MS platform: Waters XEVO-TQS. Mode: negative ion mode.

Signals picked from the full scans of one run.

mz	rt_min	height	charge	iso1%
98.906	12.31	5.7e5	-	-
174.005	12.31	5.2e5	-	-
97.049	12.31	4.2e5	-	-
96.985	12.36	9.1e5	-	-
98.586	12.36	8.3e5	-	-
234.952	12.36	8.1e5	-	-
119.137	12.36	7.3e5	-	-
200.829	12.36	6.7e5	-	-
94.616	12.40	2.0e6	-	-
174.773	12.40	1.1e6	-	-
195.068	12.40	1.0e6	-	-
194.876	12.40	1.0e6	-	-
175.029	12.40	1.0e6	-	-
304.924	12.40	7.7e5	-	-
68.238	12.40	4.2e5	-	-
94.936	12.45	2.6e6	-	-
167.218	12.45	1.7e6	-	-
119.201	12.45	8.5e5	-	-
199.229	12.45	5.8e5	-	-
95.064	12.49	2.1e6	-	-
166.578	12.49	1.4e6	-	-
194.748	12.49	1.2e6	-	-
336.676	12.49	1.2e6	-	-
122.082	12.49	1.0e6	-	-
194.940	12.49	9.7e5	-	-
94.744	12.53	2.0e6	-	-
155.054	12.53	1.4e6	-	-
141.225	12.53	1.3e6	-	-
195.132	12.53	8.2e5	-	-
255.182	12.53	8.2e5	-	-
173.877	12.53	6.3e5	-	-
293.081	12.53	5.0e5	-	-
292.953	12.58	1.2e6	-	-
216.642	12.58	1.0e6	-	-
154.478	12.58	7.0e5	-	-
172.724	12.62	2.5e6	-	-
217.283	12.62	1.3e6	-	-
66.061	12.62	9.7e5	-	-
209.152	12.62	8.2e5	-	-
336.484	12.62	3.8e5	-	-
172.916	12.67	2.6e6	-	-
117.281	12.67	2.0e6	-	-
196.476	12.67	1.5e6	-	-
140.905	12.67	1.4e6	-	-
232.583	12.67	1.3e6	-	-
118.753	12.67	1.1e6	-	-
194.555	12.67	8.7e5	-	-
174.645	12.67	8.0e5	-	-
134.951	12.67	6.3e5	-	-
255.054	12.67	5.9e5	-	-
172.788	12.71	2.0e6	-	-
232.711	12.71	1.5e6	-	-
233.096	12.71	1.3e6	-	-
155.118	12.71	1.2e6	-	-
119.329	12.71	9.8e5	-	-
122.146	12.71	8.1e5	-	-
172.340	12.71	7.6e5	-	-
172.532	12.75	2.6e6	-	-
167.154	12.75	2.3e6	-	-
172.468	12.75	1.8e6	-	-
233.160	12.75	1.5e6	-	-
256.590	12.75	1.1e6	-	-
174.965	12.75	1.1e6	-	-
190.970	12.75	5.9e5	-	-
173.108	12.80	2.8e6	-	-
117.345	12.80	1.4e6	-	-
174.837	12.80	1.3e6	-	-
174.709	12.80	1.1e6	-	-
194.427	12.80	6.5e5	-	-
232.455	12.80	5.7e5	-	-
197.180	12.80	4.5e5	-	-
200.765	12.84	1.9e6	-	-
166.514	12.84	1.1e6	-	-
200.701	12.84	8.8e5	-	-
118.817	12.84	8.1e5	-	-
156.591	12.84	6.6e5	-	-
305.116	12.84	6.4e5	-	-
232.775	12.89	1.9e6	-	-
217.155	12.89	1.8e6	-	-
166.770	12.89	1.4e6	-	-
166.834	12.89	1.1e6	-	-
62.091	12.89	4.8e5	-	-
195.836	12.89	3.2e5	-	-
172.404	12.93	1.1e6	-	-
58.442	12.93	6.7e5	-	-
137.704	12.93	4.3e5	-	-
195.196	12.97	9.2e5	-	-
155.246	12.97	8.4e5	-	-
167.859	12.97	7.3e5	-	-
209.216	12.97	7.1e5	-	-
209.024	12.97	6.8e5	-	-
157.167	13.02	1.5e6	-	-
140.521	13.02	1.1e6	-	-
169.203	13.02	8.8e5	-	-
304.604	13.02	5.3e5	-	-
217.347	13.06	1.3e6	-	-
197.244	13.06	5.3e5	-	-
154.862	13.11	1.6e6	-	-
154.798	13.11	1.4e6	-	-
140.713	13.11	9.8e5	-	-
209.088	13.11	6.0e5	-	-
200.829	13.11	4.9e5	-	-
259.215	13.11	4.6e5	-	-
116.769	13.15	2.1e6	-	-
216.771	13.15	1.1e6	-	-
119.009	13.15	9.3e5	-	-
105.692	13.15	5.3e5	-	-
117.025	13.19	2.5e6	-	-
117.281	13.19	2.0e6	-	-
166.450	13.19	1.2e6	-	-
337.060	13.19	8.1e5	-	-
61.771	13.19	7.1e5	-	-
367.532	13.19	3.6e5	-	-
141.225	13.24	1.2e6	-	-
140.585	13.24	1.1e6	-	-
245.003	13.24	1.1e6	-	-
195.004	13.24	6.9e5	-	-
118.753	13.24	6.5e5	-	-
190.714	13.24	5.9e5	-	-
236.617	13.24	5.2e5	-	-
116.704	13.28	2.6e6	-	-
195.260	13.28	1.5e6	-	-
140.969	13.28	1.5e6	-	-
216.514	13.28	1.3e6	-	-
174.581	13.28	8.9e5	-	-
169.075	13.28	7.3e5	-	-
201.214	13.28	7.2e5	-	-
65.869	13.28	5.3e5	-	-
203.198	13.28	4.6e5	-	-
173.172	13.32	2.6e6	-	-
196.732	13.32	1.4e6	-	-
173.300	13.32	1.0e6	-	-
174.517	13.32	6.6e5	-	-
174.069	13.32	4.9e5	-	-
166.898	13.37	1.9e6	-	-
195.068	13.37	1.3e6	-	-
292.889	13.37	1.1e6	-	-
179.062	13.37	1.1e6	-	-
118.561	13.37	7.1e5	-	-
200.958	13.37	6.8e5	-	-
172.660	13.41	3.7e6	-	-
95.192	13.41	3.4e6	-	-
172.916	13.41	3.3e6	-	-
173.044	13.41	3.1e6	-	-
172.788	13.41	2.4e6	-	-
167.090	13.41	2.1e6	-	-
172.596	13.41	2.0e6	-	-
94.488	13.41	1.7e6	-	-
167.218	13.41	1.4e6	-	-
154.542	13.41	1.1e6	-	-
157.039	13.41	1.1e6	-	-
118.625	13.41	7.8e5	-	-
292.633	13.41	6.6e5	-	-
65.677	13.41	5.0e5	-	-
173.557	13.41	4.3e5	-	-
178.614	13.41	4.2e5	-	-
116.448	13.46	2.1e6	-	-
116.640	13.46	1.5e6	-	-
95.320	13.46	8.1e5	-	-
196.860	13.46	7.6e5	-	-
65.741	13.46	7.5e5	-	-
258.831	13.46	6.1e5	-	-
158.896	13.46	5.9e5	-	-
156.783	13.46	5.3e5	-	-
292.697	13.46	5.1e5	-	-
173.749	13.46	4.6e5	-	-
305.116	13.46	3.7e5	-	-
232.775	13.50	1.6e6	-	-
232.839	13.50	1.4e6	-	-
194.619	13.50	1.2e6	-	-
233.288	13.50	9.0e5	-	-
121.186	13.50	7.7e5	-	-
140.713	13.50	6.3e5	-	-
267.154	13.50	5.1e5	-	-
116.833	13.54	2.5e6	-	-
94.808	13.54	2.2e6	-	-
134.759	13.54	1.0e6	-	-
232.583	13.54	8.5e5	-	-
196.604	13.54	6.7e5	-	-
220.868	13.54	6.4e5	-	-
336.932	13.54	6.3e5	-	-
132.838	13.54	5.8e5	-	-
172.852	13.59	2.9e6	-	-
173.236	13.59	2.1e6	-	-
116.576	13.59	2.1e6	-	-
194.940	13.59	9.5e5	-	-
168.883	13.59	7.9e5	-	-
96.025	13.59	3.9e5	-	-
240.842	13.59	3.8e5	-	-
175.093	13.63	9.4e5	-	-
234.888	13.63	7.5e5	-	-
173.941	13.63	5.0e5	-	-
232.711	13.68	9.4e5	-	-
298.714	13.68	7.2e5	-	-
232.519	13.68	6.1e5	-	-
96.857	13.68	4.4e5	-	-
217.347	13.72	1.5e6	-	-
141.161	13.72	1.4e6	-	-
164.850	13.72	1.2e6	-	-
165.170	13.72	1.0e6	-	-
